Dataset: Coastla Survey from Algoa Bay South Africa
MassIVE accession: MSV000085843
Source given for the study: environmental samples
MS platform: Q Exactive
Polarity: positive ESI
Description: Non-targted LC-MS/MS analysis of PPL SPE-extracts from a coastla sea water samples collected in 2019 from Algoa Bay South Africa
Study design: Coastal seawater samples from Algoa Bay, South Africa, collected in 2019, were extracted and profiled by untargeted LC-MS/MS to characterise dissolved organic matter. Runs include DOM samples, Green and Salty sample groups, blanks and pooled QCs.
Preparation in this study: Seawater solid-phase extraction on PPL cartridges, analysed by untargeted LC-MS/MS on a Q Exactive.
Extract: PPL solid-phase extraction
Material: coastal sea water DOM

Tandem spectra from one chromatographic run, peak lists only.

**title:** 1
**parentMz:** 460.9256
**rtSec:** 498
[75.000,15%]
[76.997,7%]
[109.076,6%]
[119.086,3%]
[158.976,4%]
[160.973,5%]
[173.981,5%]
[194.941,3%]
[200.987,4%]
[202.912,16%]
[202.984,4%]
[204.909,7%]
[205.053,3%]
[242.019,3%]
[257.007,5%]
[297.055,50%]
[299.053,100%]
[460.926,92%]
//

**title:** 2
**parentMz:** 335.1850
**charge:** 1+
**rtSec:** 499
[95.086,21%]
[119.086,32%]
[159.117,20%]
[173.096,23%]
[187.112,23%]
[201.128,19%]
[215.107,21%]
[215.144,20%]
[243.138,23%]
[257.154,40%]
[271.170,24%]
[275.129,20%]
[275.165,29%]
[289.180,27%]
[303.160,44%]
[317.175,43%]
[317.211,21%]
[335.184,100%]
//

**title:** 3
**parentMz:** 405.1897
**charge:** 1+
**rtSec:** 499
[95.086,10%]
[107.086,13%]
[109.065,12%]
[119.086,13%]
[121.101,11%]
[133.101,10%]
[135.081,11%]
[145.101,11%]
[187.112,11%]
[225.127,10%]
[299.164,9%]
[345.170,10%]
[355.191,9%]
[359.183,10%]
[373.162,13%]
[387.180,13%]
[387.217,11%]
[405.188,100%]
//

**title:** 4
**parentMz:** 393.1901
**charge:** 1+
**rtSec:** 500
[81.071,21%]
[95.050,19%]
[95.086,22%]
[107.086,21%]
[109.065,24%]
[119.086,21%]
[123.081,25%]
[133.101,20%]
[135.081,20%]
[145.101,23%]
[159.081,20%]
[255.138,24%]
[269.154,19%]
[297.057,29%]
[315.159,20%]
[361.164,21%]
[375.180,22%]
[393.187,100%]
//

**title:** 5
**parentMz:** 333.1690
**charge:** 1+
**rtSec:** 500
[109.065,7%]
[121.102,6%]
[135.080,7%]
[145.101,9%]
[171.117,7%]
[187.112,7%]
[199.112,8%]
[213.127,9%]
[255.139,9%]
[273.149,15%]
[273.184,7%]
[287.164,10%]
[287.201,8%]
[297.186,8%]
[301.144,7%]
[315.159,14%]
[315.196,14%]
[333.168,100%]
//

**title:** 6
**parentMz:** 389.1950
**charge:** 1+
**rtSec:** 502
[95.086,8%]
[105.070,6%]
[121.101,6%]
[131.086,6%]
[133.101,7%]
[135.117,5%]
[159.117,6%]
[161.096,7%]
[173.096,7%]
[187.113,5%]
[311.164,6%]
[325.180,5%]
[329.138,7%]
[329.175,6%]
[343.189,6%]
[357.168,7%]
[371.185,13%]
[389.194,100%]
//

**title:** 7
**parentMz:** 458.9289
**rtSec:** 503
[75.000,13%]
[95.086,3%]
[107.086,4%]
[109.065,3%]
[109.076,3%]
[119.086,3%]
[123.081,3%]
[133.101,4%]
[137.096,3%]
[158.977,6%]
[171.984,5%]
[187.113,4%]
[200.987,5%]
[202.912,12%]
[255.009,4%]
[297.056,100%]
[441.227,5%]
[458.929,50%]
//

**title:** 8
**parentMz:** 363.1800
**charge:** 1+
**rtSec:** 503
[95.086,12%]
[119.086,12%]
[135.081,13%]
[145.101,12%]
[171.117,12%]
[201.128,12%]
[225.128,12%]
[243.138,15%]
[257.154,16%]
[285.149,18%]
[285.184,13%]
[299.164,11%]
[303.160,15%]
[317.175,14%]
[331.153,16%]
[345.169,26%]
[345.206,17%]
[363.178,100%]
//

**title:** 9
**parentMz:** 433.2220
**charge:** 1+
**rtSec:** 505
[95.086,100%]
[107.086,65%]
[119.086,67%]
[121.102,79%]
[123.081,73%]
[133.101,64%]
[135.081,88%]
[145.101,79%]
[159.117,73%]
[161.096,76%]
[173.096,78%]
[177.091,80%]
[187.112,74%]
[189.091,68%]
[191.107,69%]
[225.128,68%]
[369.206,66%]
[401.158,76%]
//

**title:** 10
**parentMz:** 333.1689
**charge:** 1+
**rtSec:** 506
[109.065,8%]
[135.080,9%]
[149.096,8%]
[157.102,9%]
[161.096,10%]
[171.117,10%]
[213.128,9%]
[227.143,10%]
[241.123,8%]
[255.138,12%]
[273.149,11%]
[287.165,9%]
[287.201,10%]
[297.185,9%]
[301.144,11%]
[315.159,15%]
[315.196,13%]
[333.168,100%]
//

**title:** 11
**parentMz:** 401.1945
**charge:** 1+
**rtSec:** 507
[95.086,7%]
[107.086,6%]
[121.102,6%]
[135.081,6%]
[145.101,7%]
[149.059,6%]
[177.091,6%]
[187.111,6%]
[189.090,6%]
[199.112,6%]
[239.143,6%]
[323.166,5%]
[337.179,5%]
[341.173,6%]
[355.189,6%]
[383.185,11%]
[383.225,6%]
[401.194,100%]
//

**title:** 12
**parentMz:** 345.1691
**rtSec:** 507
[95.086,8%]
[107.086,9%]
[119.086,9%]
[121.101,9%]
[185.133,9%]
[225.128,9%]
[229.123,8%]
[239.143,11%]
[253.123,10%]
[253.159,9%]
[267.138,15%]
[271.134,8%]
[285.149,16%]
[299.164,12%]
[313.143,9%]
[327.159,19%]
[327.196,14%]
[345.168,100%]
//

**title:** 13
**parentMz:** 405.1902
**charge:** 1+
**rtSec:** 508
[107.086,11%]
[109.102,11%]
[119.086,15%]
[121.101,15%]
[123.081,10%]
[135.081,10%]
[145.101,10%]
[159.117,10%]
[229.123,10%]
[243.137,10%]
[327.196,12%]
[355.191,9%]
[359.186,10%]
[373.165,9%]
[373.203,12%]
[387.179,13%]
[387.217,14%]
[405.188,100%]
//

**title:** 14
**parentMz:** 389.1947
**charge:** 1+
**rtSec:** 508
[81.071,6%]
[95.086,6%]
[107.086,8%]
[133.101,9%]
[145.101,7%]
[171.117,7%]
[187.112,6%]
[197.132,6%]
[237.127,6%]
[269.152,6%]
[283.169,6%]
[311.164,11%]
[329.176,8%]
[343.190,8%]
[357.170,9%]
[371.185,16%]
[371.223,7%]
[389.194,100%]
//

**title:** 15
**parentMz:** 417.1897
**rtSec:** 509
[95.049,6%]
[107.086,8%]
[119.086,8%]
[121.101,7%]
[133.101,8%]
[135.081,9%]
[147.081,6%]
[161.097,7%]
[173.096,7%]
[173.133,6%]
[175.112,6%]
[187.113,6%]
[339.159,7%]
[357.206,6%]
[385.164,9%]
[399.174,6%]
[399.218,12%]
[417.188,100%]
//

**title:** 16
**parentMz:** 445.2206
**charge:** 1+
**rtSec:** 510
[93.070,74%]
[95.086,60%]
[109.102,46%]
[121.101,55%]
[123.081,51%]
[133.101,62%]
[135.081,67%]
[149.097,54%]
[153.091,52%]
[161.097,61%]
[163.113,45%]
[171.117,51%]
[175.112,60%]
[185.096,50%]
[217.085,47%]
[401.189,47%]
[413.198,49%]
[427.210,100%]
//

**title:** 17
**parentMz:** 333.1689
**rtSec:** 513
[81.070,7%]
[107.086,7%]
[119.086,8%]
[171.117,7%]
[175.112,8%]
[199.112,8%]
[213.128,11%]
[227.143,8%]
[241.122,10%]
[255.139,10%]
[273.148,13%]
[287.164,10%]
[287.200,9%]
[297.185,7%]
[301.143,11%]
[315.159,12%]
[315.196,14%]
[333.168,100%]
//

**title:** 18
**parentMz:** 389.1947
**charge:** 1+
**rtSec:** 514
[81.071,8%]
[95.086,8%]
[107.086,9%]
[109.102,7%]
[121.101,8%]
[123.081,8%]
[135.081,10%]
[145.102,8%]
[159.117,8%]
[161.097,8%]
[173.096,8%]
[175.076,8%]
[241.122,7%]
[283.169,9%]
[357.171,9%]
[371.184,15%]
[371.223,8%]
[389.193,100%]
//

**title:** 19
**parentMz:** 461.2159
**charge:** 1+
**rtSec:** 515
[81.070,15%]
[93.070,14%]
[95.086,16%]
[107.086,17%]
[109.065,16%]
[119.085,15%]
[121.101,13%]
[123.080,11%]
[133.101,17%]
[135.081,14%]
[137.096,13%]
[147.117,14%]
[149.096,14%]
[159.117,16%]
[161.096,16%]
[173.096,13%]
[443.247,11%]
[461.216,100%]
//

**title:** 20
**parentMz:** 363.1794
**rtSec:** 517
[107.086,18%]
[119.086,20%]
[135.081,17%]
[161.096,15%]
[203.107,14%]
[215.143,17%]
[229.123,17%]
[243.139,19%]
[257.154,21%]
[271.170,14%]
[285.149,18%]
[303.159,21%]
[317.175,18%]
[327.195,16%]
[331.154,19%]
[345.169,26%]
[345.207,22%]
[363.178,100%]
//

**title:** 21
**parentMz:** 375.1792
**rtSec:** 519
[119.086,8%]
[135.081,9%]
[145.101,8%]
[149.097,9%]
[157.101,8%]
[195.117,8%]
[199.112,8%]
[269.153,8%]
[297.185,11%]
[311.200,8%]
[315.159,12%]
[315.195,8%]
[329.211,8%]
[343.154,14%]
[343.191,10%]
[357.168,15%]
[357.205,12%]
[375.178,100%]
//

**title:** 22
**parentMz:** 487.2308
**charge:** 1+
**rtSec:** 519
[93.071,14%]
[95.086,15%]
[107.086,16%]
[109.066,14%]
[109.102,19%]
[121.101,14%]
[133.101,17%]
[135.080,12%]
[135.117,19%]
[147.117,13%]
[149.096,11%]
[173.096,16%]
[175.112,15%]
[177.091,14%]
[187.112,12%]
[199.110,12%]
[231.138,11%]
[487.233,100%]
//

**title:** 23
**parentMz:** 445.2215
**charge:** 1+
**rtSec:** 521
[93.070,72%]
[107.086,69%]
[109.065,63%]
[119.086,73%]
[121.101,68%]
[123.081,97%]
[131.086,58%]
[133.102,75%]
[135.081,57%]
[149.096,74%]
[161.096,63%]
[163.112,55%]
[201.126,63%]
[203.106,58%]
[255.139,65%]
[339.196,64%]
[413.198,100%]
[427.210,96%]
//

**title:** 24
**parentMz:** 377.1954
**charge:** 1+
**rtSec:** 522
[95.086,17%]
[107.086,18%]
[109.065,15%]
[119.086,18%]
[121.102,15%]
[133.101,15%]
[135.081,16%]
[175.112,18%]
[215.143,19%]
[271.169,16%]
[281.154,15%]
[299.165,27%]
[317.175,16%]
[327.159,16%]
[345.170,19%]
[359.183,21%]
[359.222,18%]
[377.194,100%]
//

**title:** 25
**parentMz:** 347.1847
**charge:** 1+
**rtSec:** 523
[95.086,11%]
[107.086,14%]
[119.086,11%]
[149.096,11%]
[161.096,11%]
[213.127,12%]
[227.107,12%]
[241.159,15%]
[255.138,14%]
[269.154,18%]
[283.169,20%]
[287.129,11%]
[287.164,20%]
[301.180,19%]
[315.158,16%]
[329.175,31%]
[329.211,12%]
[347.184,100%]
//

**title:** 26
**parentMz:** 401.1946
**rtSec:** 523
[81.070,6%]
[109.065,7%]
[109.102,7%]
[111.081,8%]
[119.086,6%]
[121.101,6%]
[123.081,7%]
[133.101,8%]
[135.081,6%]
[173.096,7%]
[227.108,6%]
[341.175,7%]
[355.191,7%]
[365.173,6%]
[369.168,8%]
[383.185,9%]
[383.222,8%]
[401.193,100%]
//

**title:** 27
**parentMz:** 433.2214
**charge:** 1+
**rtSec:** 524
[105.070,71%]
[107.086,84%]
[109.065,86%]
[121.101,100%]
[123.081,94%]
[133.102,100%]
[135.081,83%]
[135.117,74%]
[145.101,95%]
[149.096,87%]
[159.116,69%]
[171.117,77%]
[173.096,74%]
[175.112,91%]
[189.127,79%]
[199.112,74%]
[355.192,72%]
[383.186,82%]
//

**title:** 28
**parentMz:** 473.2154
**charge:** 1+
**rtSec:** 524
[95.086,88%]
[97.065,58%]
[107.086,63%]
[109.066,70%]
[109.102,62%]
[119.086,100%]
[121.102,96%]
[133.102,80%]
[149.097,78%]
[159.117,63%]
[161.096,71%]
[165.091,61%]
[173.097,87%]
[175.111,63%]
[183.117,65%]
[189.091,64%]
[201.129,56%]
[203.108,60%]
//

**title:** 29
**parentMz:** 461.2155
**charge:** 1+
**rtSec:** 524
[93.070,14%]
[107.086,14%]
[109.102,14%]
[121.101,14%]
[123.081,10%]
[123.117,11%]
[131.086,10%]
[135.081,14%]
[135.117,12%]
[145.102,9%]
[149.096,16%]
[159.117,12%]
[173.096,14%]
[187.112,10%]
[337.182,10%]
[429.190,13%]
[443.247,13%]
[461.213,100%]
//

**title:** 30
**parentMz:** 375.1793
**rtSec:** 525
[81.071,9%]
[105.070,9%]
[119.086,13%]
[123.081,11%]
[133.102,9%]
[145.101,12%]
[161.096,10%]
[173.097,9%]
[269.154,9%]
[297.148,11%]
[297.184,13%]
[311.201,9%]
[315.159,9%]
[329.176,11%]
[343.154,12%]
[357.167,9%]
[357.206,20%]
[375.178,100%]
//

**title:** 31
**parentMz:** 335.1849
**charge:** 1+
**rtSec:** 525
[107.086,21%]
[109.101,27%]
[133.101,29%]
[145.101,25%]
[159.117,27%]
[197.133,24%]
[215.143,21%]
[229.123,24%]
[229.158,26%]
[243.138,28%]
[257.153,34%]
[271.169,26%]
[275.164,28%]
[289.180,22%]
[299.201,24%]
[303.158,30%]
[317.175,39%]
[335.183,100%]
//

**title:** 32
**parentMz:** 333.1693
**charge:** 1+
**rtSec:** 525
[93.070,15%]
[105.070,14%]
[109.102,13%]
[145.101,14%]
[159.117,12%]
[161.096,14%]
[171.117,13%]
[213.128,17%]
[217.086,13%]
[227.143,14%]
[255.138,21%]
[273.149,23%]
[287.165,15%]
[287.201,14%]
[301.143,21%]
[315.159,20%]
[315.196,29%]
[333.168,100%]
//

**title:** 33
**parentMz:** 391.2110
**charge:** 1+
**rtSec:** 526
[107.086,10%]
[119.086,10%]
[121.101,9%]
[123.081,11%]
[133.101,11%]
[135.081,9%]
[145.101,10%]
[149.023,100%]
[149.096,10%]
[157.101,8%]
[173.096,10%]
[187.112,9%]
[225.128,9%]
[313.143,10%]
[313.181,13%]
[359.147,11%]
[373.203,17%]
[391.210,75%]
//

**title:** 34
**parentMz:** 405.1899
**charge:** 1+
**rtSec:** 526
[105.070,76%]
[107.086,71%]
[119.086,88%]
[121.101,92%]
[123.081,80%]
[133.101,82%]
[135.081,71%]
[145.101,75%]
[147.080,73%]
[149.096,91%]
[159.117,77%]
[161.096,74%]
[171.117,77%]
[173.097,67%]
[189.091,90%]
[341.211,70%]
[373.164,78%]
[387.216,100%]
//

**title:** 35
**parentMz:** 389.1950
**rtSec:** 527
[95.050,8%]
[107.086,8%]
[119.086,8%]
[121.101,10%]
[123.080,8%]
[133.101,9%]
[135.081,9%]
[145.101,8%]
[149.096,8%]
[159.117,8%]
[213.128,8%]
[311.164,10%]
[329.174,11%]
[339.160,7%]
[343.192,8%]
[371.184,18%]
[371.223,7%]
[389.194,100%]
//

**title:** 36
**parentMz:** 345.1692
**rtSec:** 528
[95.086,9%]
[119.086,13%]
[121.102,9%]
[135.081,12%]
[187.112,10%]
[199.112,10%]
[225.128,11%]
[229.123,9%]
[239.143,10%]
[243.138,9%]
[267.137,11%]
[285.149,14%]
[299.164,11%]
[299.200,9%]
[313.144,12%]
[327.158,20%]
[327.197,14%]
[345.168,100%]
//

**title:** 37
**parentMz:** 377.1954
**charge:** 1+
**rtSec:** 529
[93.070,14%]
[95.086,18%]
[107.086,16%]
[109.102,15%]
[121.102,17%]
[133.101,19%]
[147.117,15%]
[149.096,15%]
[175.112,15%]
[229.123,18%]
[255.136,23%]
[271.169,19%]
[285.149,16%]
[299.164,20%]
[327.159,17%]
[359.185,24%]
[359.222,18%]
[377.193,100%]
//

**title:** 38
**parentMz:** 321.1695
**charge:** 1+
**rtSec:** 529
[95.086,24%]
[107.086,25%]
[121.101,27%]
[133.101,20%]
[135.080,19%]
[145.101,20%]
[161.096,19%]
[201.127,24%]
[215.107,22%]
[215.142,24%]
[229.123,24%]
[243.138,26%]
[261.149,30%]
[275.165,20%]
[289.143,22%]
[303.159,29%]
[303.194,29%]
[321.168,100%]
//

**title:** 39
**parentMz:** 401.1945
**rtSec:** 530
[95.050,5%]
[95.086,6%]
[105.070,7%]
[107.086,7%]
[109.065,6%]
[119.086,6%]
[121.101,7%]
[133.101,8%]
[135.081,6%]
[161.096,6%]
[173.096,8%]
[199.112,6%]
[267.138,6%]
[327.160,6%]
[341.174,8%]
[383.184,8%]
[383.222,9%]
[401.193,100%]
//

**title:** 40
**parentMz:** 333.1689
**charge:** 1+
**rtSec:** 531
[95.086,9%]
[119.086,9%]
[135.081,11%]
[157.101,11%]
[175.112,9%]
[185.132,9%]
[213.128,11%]
[227.143,9%]
[255.138,12%]
[259.132,9%]
[273.148,14%]
[273.184,8%]
[287.165,9%]
[287.200,9%]
[301.143,19%]
[315.159,12%]
[315.195,18%]
[333.168,100%]
//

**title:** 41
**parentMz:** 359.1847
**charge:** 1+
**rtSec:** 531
[119.086,12%]
[135.081,8%]
[161.097,7%]
[189.127,7%]
[197.133,7%]
[211.112,7%]
[239.108,8%]
[243.138,7%]
[253.159,7%]
[281.154,12%]
[295.169,7%]
[299.128,8%]
[299.164,14%]
[313.179,11%]
[327.160,11%]
[341.174,12%]
[341.212,8%]
[359.184,100%]
//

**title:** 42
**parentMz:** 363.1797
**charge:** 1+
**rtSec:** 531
[93.070,14%]
[121.101,14%]
[133.101,15%]
[135.081,19%]
[171.117,17%]
[229.123,16%]
[243.139,19%]
[271.133,19%]
[285.149,18%]
[285.185,19%]
[300.168,16%]
[303.159,15%]
[313.180,17%]
[331.154,17%]
[331.191,21%]
[345.170,23%]
[345.206,15%]
[363.178,100%]
//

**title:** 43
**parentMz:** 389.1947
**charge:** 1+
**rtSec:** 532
[107.086,8%]
[121.102,9%]
[135.081,11%]
[137.096,7%]
[145.101,7%]
[147.081,7%]
[159.117,8%]
[161.096,9%]
[187.112,7%]
[246.112,14%]
[269.153,6%]
[311.166,6%]
[329.174,8%]
[343.190,6%]
[357.169,8%]
[371.184,12%]
[371.223,8%]
[389.193,100%]
//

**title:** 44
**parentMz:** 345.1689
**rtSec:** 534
[81.071,11%]
[107.086,11%]
[119.086,11%]
[121.101,10%]
[123.081,12%]
[239.143,13%]
[253.123,10%]
[267.138,14%]
[267.174,10%]
[271.134,11%]
[271.170,10%]
[285.148,13%]
[299.164,17%]
[299.200,10%]
[313.143,17%]
[327.158,24%]
[327.196,20%]
[345.168,100%]
//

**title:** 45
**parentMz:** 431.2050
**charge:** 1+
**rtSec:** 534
[81.071,7%]
[95.050,7%]
[95.086,12%]
[107.086,11%]
[109.065,7%]
[109.101,8%]
[119.086,9%]
[121.102,9%]
[133.101,8%]
[137.097,6%]
[149.096,8%]
[157.101,10%]
[185.133,8%]
[191.106,7%]
[225.127,7%]
[399.180,13%]
[413.235,10%]
[431.202,100%]
//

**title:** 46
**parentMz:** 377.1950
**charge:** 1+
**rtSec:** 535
[107.086,18%]
[109.065,16%]
[119.086,16%]
[121.102,16%]
[133.101,16%]
[145.101,22%]
[149.097,15%]
[267.138,17%]
[271.169,14%]
[299.165,21%]
[317.176,18%]
[327.159,20%]
[341.173,20%]
[341.213,15%]
[345.133,15%]
[345.170,27%]
[359.183,29%]
[377.194,100%]
//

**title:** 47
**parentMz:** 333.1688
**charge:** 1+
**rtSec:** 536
[107.086,13%]
[119.086,11%]
[135.081,10%]
[157.101,13%]
[171.117,9%]
[175.112,12%]
[199.112,12%]
[213.127,10%]
[227.143,13%]
[241.122,12%]
[245.154,11%]
[255.137,13%]
[259.134,10%]
[273.149,18%]
[301.144,17%]
[315.158,15%]
[315.196,21%]
[333.168,100%]
//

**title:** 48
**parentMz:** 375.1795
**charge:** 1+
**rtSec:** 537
[95.050,9%]
[95.086,10%]
[107.086,12%]
[119.086,10%]
[145.101,12%]
[147.117,10%]
[149.096,11%]
[171.118,12%]
[175.112,10%]
[189.091,10%]
[241.122,11%]
[297.148,16%]
[315.159,14%]
[343.152,12%]
[343.191,12%]
[357.169,14%]
[357.208,21%]
[375.178,100%]
//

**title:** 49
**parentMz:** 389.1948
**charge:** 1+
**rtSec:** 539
[107.086,10%]
[109.065,6%]
[119.086,7%]
[121.102,6%]
[133.101,7%]
[159.080,6%]
[159.116,6%]
[163.112,6%]
[175.111,7%]
[219.137,6%]
[311.164,7%]
[329.175,7%]
[343.191,8%]
[353.173,7%]
[357.169,9%]
[371.181,16%]
[371.222,10%]
[389.193,100%]
//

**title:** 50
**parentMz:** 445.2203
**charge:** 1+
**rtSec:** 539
[93.070,9%]
[95.086,10%]
[105.070,13%]
[107.086,13%]
[109.101,10%]
[119.086,9%]
[121.101,12%]
[123.081,11%]
[135.081,10%]
[145.101,10%]
[157.101,10%]
[159.117,13%]
[163.112,11%]
[173.096,9%]
[175.111,10%]
[183.115,9%]
[427.252,9%]
[445.226,100%]
//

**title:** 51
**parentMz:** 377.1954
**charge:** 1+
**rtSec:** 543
[93.071,16%]
[95.086,17%]
[105.070,17%]
[107.086,16%]
[123.081,17%]
[133.102,16%]
[135.080,15%]
[161.097,16%]
[173.097,15%]
[229.123,15%]
[253.160,17%]
[285.149,15%]
[299.165,23%]
[317.175,19%]
[345.169,29%]
[359.186,19%]
[359.222,19%]
[377.194,100%]
//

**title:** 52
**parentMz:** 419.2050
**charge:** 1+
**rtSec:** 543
[95.050,12%]
[95.086,18%]
[107.086,15%]
[109.102,10%]
[119.086,9%]
[121.101,14%]
[133.101,12%]
[135.081,13%]
[149.096,12%]
[159.117,10%]
[161.096,14%]
[171.117,9%]
[173.097,11%]
[341.175,11%]
[373.199,9%]
[387.181,18%]
[401.233,11%]
[419.203,100%]
//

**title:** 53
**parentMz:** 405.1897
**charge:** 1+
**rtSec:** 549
[81.070,53%]
[95.086,69%]
[107.086,53%]
[109.065,45%]
[119.086,57%]
[121.101,66%]
[123.081,46%]
[133.101,54%]
[145.102,50%]
[149.096,53%]
[173.096,44%]
[187.112,44%]
[213.128,53%]
[327.158,45%]
[327.197,58%]
[345.170,44%]
[373.202,54%]
[387.219,100%]
//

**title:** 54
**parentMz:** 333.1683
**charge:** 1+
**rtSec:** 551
[95.086,7%]
[107.086,7%]
[145.101,7%]
[157.101,8%]
[171.117,7%]
[213.128,7%]
[227.144,7%]
[241.159,7%]
[255.137,7%]
[273.149,8%]
[273.185,7%]
[287.165,7%]
[287.200,10%]
[297.185,9%]
[301.143,7%]
[315.159,9%]
[315.196,16%]
[333.168,100%]
//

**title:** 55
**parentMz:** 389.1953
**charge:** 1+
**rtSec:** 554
[95.086,10%]
[107.086,14%]
[121.101,8%]
[123.081,9%]
[133.102,9%]
[145.101,9%]
[159.117,9%]
[161.096,10%]
[173.096,9%]
[197.132,8%]
[283.134,8%]
[311.164,10%]
[329.173,9%]
[343.191,8%]
[357.170,11%]
[371.184,12%]
[371.223,10%]
[389.193,100%]
//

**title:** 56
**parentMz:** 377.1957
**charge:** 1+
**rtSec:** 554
[93.070,20%]
[95.086,16%]
[109.065,16%]
[109.102,14%]
[119.086,22%]
[135.081,16%]
[149.096,13%]
[157.101,14%]
[159.117,14%]
[161.097,14%]
[173.097,14%]
[187.113,13%]
[299.165,17%]
[317.175,19%]
[345.170,26%]
[359.184,19%]
[359.223,15%]
[377.193,100%]
//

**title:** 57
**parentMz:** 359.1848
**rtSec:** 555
[83.050,11%]
[95.086,11%]
[119.086,14%]
[121.101,12%]
[165.091,11%]
[187.112,13%]
[208.104,18%]
[226.116,16%]
[239.143,11%]
[267.138,11%]
[281.154,19%]
[299.164,15%]
[310.174,11%]
[313.180,11%]
[327.160,13%]
[341.174,26%]
[341.212,16%]
[359.184,100%]
//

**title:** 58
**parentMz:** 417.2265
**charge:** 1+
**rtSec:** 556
[95.086,80%]
[107.086,90%]
[109.102,84%]
[111.081,83%]
[119.086,100%]
[121.065,76%]
[121.102,94%]
[133.102,94%]
[135.081,77%]
[145.102,90%]
[147.117,76%]
[149.097,76%]
[157.101,83%]
[159.117,100%]
[161.097,86%]
[171.117,93%]
[353.211,78%]
[399.216,97%]
//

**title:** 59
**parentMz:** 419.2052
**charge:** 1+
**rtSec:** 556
[81.070,10%]
[93.071,11%]
[95.086,13%]
[107.086,13%]
[109.065,12%]
[109.101,12%]
[119.086,12%]
[121.101,14%]
[123.081,11%]
[133.101,13%]
[149.096,11%]
[151.075,14%]
[161.096,11%]
[173.097,12%]
[299.165,10%]
[341.176,11%]
[387.180,17%]
[419.202,100%]
//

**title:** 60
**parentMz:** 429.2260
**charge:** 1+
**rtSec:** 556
[83.050,65%]
[93.070,71%]
[95.050,63%]
[95.086,63%]
[107.086,71%]
[109.102,83%]
[119.086,100%]
[133.101,64%]
[135.081,67%]
[171.117,76%]
[185.133,70%]
[199.111,57%]
[243.140,58%]
[351.196,60%]
[383.221,68%]
[397.160,72%]
[397.202,59%]
[411.215,89%]
//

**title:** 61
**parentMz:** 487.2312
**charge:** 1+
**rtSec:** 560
[81.070,11%]
[95.086,20%]
[105.070,13%]
[107.086,19%]
[109.065,14%]
[109.101,14%]
[119.086,20%]
[121.102,14%]
[131.085,11%]
[133.101,13%]
[135.117,13%]
[145.101,13%]
[149.097,12%]
[151.075,12%]
[159.117,17%]
[175.112,16%]
[469.260,13%]
[487.224,100%]
//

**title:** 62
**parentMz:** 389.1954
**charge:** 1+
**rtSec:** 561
[95.086,9%]
[107.086,10%]
[109.065,9%]
[109.101,8%]
[119.086,8%]
[121.101,10%]
[123.081,9%]
[133.101,8%]
[145.102,11%]
[147.117,8%]
[171.117,9%]
[187.112,9%]
[311.164,12%]
[329.175,10%]
[357.169,9%]
[371.183,9%]
[371.222,11%]
[389.193,100%]
//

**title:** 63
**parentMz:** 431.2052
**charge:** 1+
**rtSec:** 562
[93.070,60%]
[95.050,60%]
[95.086,73%]
[105.070,60%]
[107.086,64%]
[109.065,56%]
[119.086,51%]
[121.102,81%]
[133.101,87%]
[143.086,53%]
[145.102,57%]
[157.101,58%]
[159.118,53%]
[161.096,53%]
[163.112,59%]
[191.107,59%]
[213.127,58%]
[272.139,100%]
//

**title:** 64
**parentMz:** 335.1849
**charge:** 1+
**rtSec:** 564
[95.086,31%]
[107.086,38%]
[109.102,28%]
[119.086,35%]
[121.102,30%]
[145.102,36%]
[159.117,29%]
[171.118,28%]
[173.133,28%]
[215.142,31%]
[243.138,40%]
[257.154,32%]
[275.165,28%]
[289.180,28%]
[303.160,37%]
[317.175,43%]
[317.212,36%]
[335.184,100%]
//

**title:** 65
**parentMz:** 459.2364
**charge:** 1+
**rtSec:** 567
[81.071,19%]
[93.071,10%]
[107.086,19%]
[109.102,15%]
[121.102,16%]
[131.086,12%]
[133.101,24%]
[145.102,16%]
[151.076,13%]
[157.102,11%]
[159.117,12%]
[161.096,12%]
[175.076,11%]
[187.111,13%]
[191.107,11%]
[203.107,12%]
[367.191,12%]
[459.242,100%]
//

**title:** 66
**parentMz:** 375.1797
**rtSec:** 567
[95.086,16%]
[107.086,16%]
[119.086,16%]
[121.101,14%]
[131.086,13%]
[133.101,15%]
[149.096,15%]
[171.117,13%]
[283.169,14%]
[297.184,15%]
[315.158,17%]
[315.196,14%]
[325.180,14%]
[343.152,16%]
[343.191,17%]
[357.168,15%]
[357.206,21%]
[375.177,100%]
//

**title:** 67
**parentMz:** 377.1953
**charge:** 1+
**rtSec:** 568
[107.086,20%]
[109.102,19%]
[119.086,22%]
[133.102,24%]
[135.080,22%]
[147.117,19%]
[157.101,19%]
[159.117,29%]
[171.117,21%]
[173.133,19%]
[257.153,20%]
[299.165,29%]
[317.175,27%]
[327.160,24%]
[345.169,28%]
[345.207,19%]
[359.222,30%]
[377.193,100%]
//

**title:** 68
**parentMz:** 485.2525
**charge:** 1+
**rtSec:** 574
[95.086,65%]
[107.086,100%]
[109.065,52%]
[109.102,56%]
[119.086,97%]
[121.101,82%]
[123.117,39%]
[133.101,59%]
[135.081,48%]
[135.117,43%]
[145.101,57%]
[159.117,50%]
[161.096,63%]
[173.096,42%]
[175.111,47%]
[201.127,54%]
[229.123,45%]
[467.238,45%]
//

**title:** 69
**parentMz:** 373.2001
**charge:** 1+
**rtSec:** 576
[93.070,8%]
[95.086,9%]
[105.070,11%]
[107.086,13%]
[119.086,9%]
[121.101,11%]
[123.080,8%]
[135.081,9%]
[137.096,8%]
[159.117,9%]
[267.175,8%]
[281.154,11%]
[313.180,14%]
[327.195,8%]
[341.175,15%]
[355.190,16%]
[355.228,8%]
[373.199,100%]
//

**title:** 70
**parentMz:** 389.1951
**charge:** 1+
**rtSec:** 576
[95.086,10%]
[107.086,12%]
[109.065,9%]
[109.102,10%]
[119.086,13%]
[133.101,12%]
[149.096,9%]
[157.102,10%]
[159.117,10%]
[161.096,8%]
[173.097,9%]
[187.112,12%]
[209.133,8%]
[311.201,9%]
[357.165,14%]
[357.207,12%]
[371.223,12%]
[389.194,100%]
//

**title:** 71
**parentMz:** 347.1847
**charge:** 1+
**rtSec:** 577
[107.086,24%]
[119.086,27%]
[133.102,28%]
[145.101,20%]
[171.117,26%]
[199.112,20%]
[213.127,25%]
[227.143,23%]
[241.159,20%]
[269.154,32%]
[273.149,20%]
[287.164,36%]
[301.180,26%]
[315.159,37%]
[315.196,22%]
[329.174,30%]
[329.211,34%]
[347.184,100%]
//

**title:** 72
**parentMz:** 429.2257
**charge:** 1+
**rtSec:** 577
[95.086,10%]
[107.086,11%]
[109.101,12%]
[119.086,14%]
[121.101,12%]
[123.081,16%]
[133.101,12%]
[145.101,10%]
[147.117,11%]
[149.096,9%]
[161.096,9%]
[171.116,13%]
[173.096,11%]
[175.075,9%]
[383.221,10%]
[397.159,9%]
[411.215,11%]
[429.231,100%]
//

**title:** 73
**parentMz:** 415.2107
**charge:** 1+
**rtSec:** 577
[81.071,8%]
[107.086,13%]
[109.102,9%]
[119.086,90%]
[121.101,10%]
[133.102,9%]
[135.081,13%]
[145.102,10%]
[147.117,9%]
[149.097,8%]
[157.101,8%]
[159.117,9%]
[161.096,8%]
[199.112,8%]
[355.190,8%]
[397.198,9%]
[397.239,10%]
[415.208,100%]
//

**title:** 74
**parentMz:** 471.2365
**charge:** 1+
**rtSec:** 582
[81.070,20%]
[93.070,13%]
[95.086,22%]
[105.070,14%]
[107.086,18%]
[109.102,13%]
[119.085,16%]
[121.102,21%]
[123.081,13%]
[133.101,13%]
[145.101,15%]
[147.117,13%]
[159.117,15%]
[161.096,17%]
[173.097,18%]
[175.112,16%]
[203.106,17%]
[471.233,100%]
//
